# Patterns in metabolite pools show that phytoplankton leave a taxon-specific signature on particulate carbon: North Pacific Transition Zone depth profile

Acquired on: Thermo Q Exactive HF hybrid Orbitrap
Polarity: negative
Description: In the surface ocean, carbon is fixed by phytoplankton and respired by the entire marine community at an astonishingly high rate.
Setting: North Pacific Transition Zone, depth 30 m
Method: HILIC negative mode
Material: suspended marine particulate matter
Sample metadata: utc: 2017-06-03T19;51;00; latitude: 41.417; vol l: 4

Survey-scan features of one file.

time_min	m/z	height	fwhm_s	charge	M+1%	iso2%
21.95	378.887	3.0e6	6	1	6	-
21.95	389.878	2.7e6	6	-	-	-
21.95	96.987	2.6e6	10	-	-	-
21.95	286.891	2.4e6	8	-	-	-
21.95	402.885	2.3e6	6	-	-	-
21.95	453.851	2.3e6	5	-	-	-
21.95	401.370	2.3e6	4	-	-	-
21.95	440.887	2.3e6	7	-	-	-
21.95	468.856	2.2e6	6	-	-	-
21.95	368.384	2.1e6	5	-	-	-
21.95	685.776	1.9e6	4	-	-	-
21.95	579.811	1.6e6	5	-	-	-
21.95	652.791	1.5e6	6	-	-	-
21.95	568.834	1.4e6	7	-	-	-
21.95	168.973	1.0e6	8	-	-	-
21.95	515.851	8.1e5	4	-	-	-
21.95	124.001	8.0e5	9	-	-	-
21.95	295.406	7.8e5	4	-	-	-
21.95	145.983	6.7e5	11	-	-	-
21.96	180.926	3.3e6	9	-	-	-
21.96	246.898	2.3e6	8	-	-	-
21.96	74.961	2.0e6	10	-	-	-
21.96	590.816	1.7e6	6	-	-	-
21.96	182.923	9.4e5	10	-	-	-
21.96	118.951	9.2e5	9	-	-	-
21.96	458.828	8.7e5	6	-	-	-
21.96	248.895	8.5e5	8	-	-	-
21.96	140.933	8.0e5	10	-	-	-
21.96	76.958	7.7e5	10	-	-	-
21.96	288.888	7.6e5	9	-	-	-
21.98	106.040	7.5e7	3	-	-	-
21.98	107.035	2.7e7	3	-	-	-
21.98	109.040	2.2e7	3	-	-	-
21.98	145.051	9.7e6	3	-	-	-
21.98	136.051	9.2e6	3	-	-	-
21.98	148.051	8.4e6	3	-	-	-
21.98	131.035	7.3e6	3	-	-	-
21.98	132.056	6.9e6	4	-	-	-
21.98	163.062	5.4e6	4	-	-	-
21.98	124.051	5.2e6	4	-	-	-
21.98	120.056	4.7e6	3	-	-	-
21.98	121.051	4.4e6	3	-	-	-
21.98	118.040	4.3e6	4	-	-	-
21.98	133.051	4.0e6	4	-	-	-
21.98	130.040	3.9e6	4	-	-	-
21.98	81.045	3.8e6	4	-	-	-
21.98	150.067	3.8e6	3	-	-	-
21.98	175.062	3.8e6	3	-	-	-
21.98	123.055	3.4e6	4	-	-	-
21.98	82.040	2.9e6	4	-	-	-
21.98	157.051	2.9e6	3	-	-	-
21.98	159.067	2.8e6	4	-	-	-
21.98	162.067	2.5e6	4	-	-	-
21.98	138.067	2.2e6	4	-	-	-
21.98	121.027	1.2e6	4	-	-	-
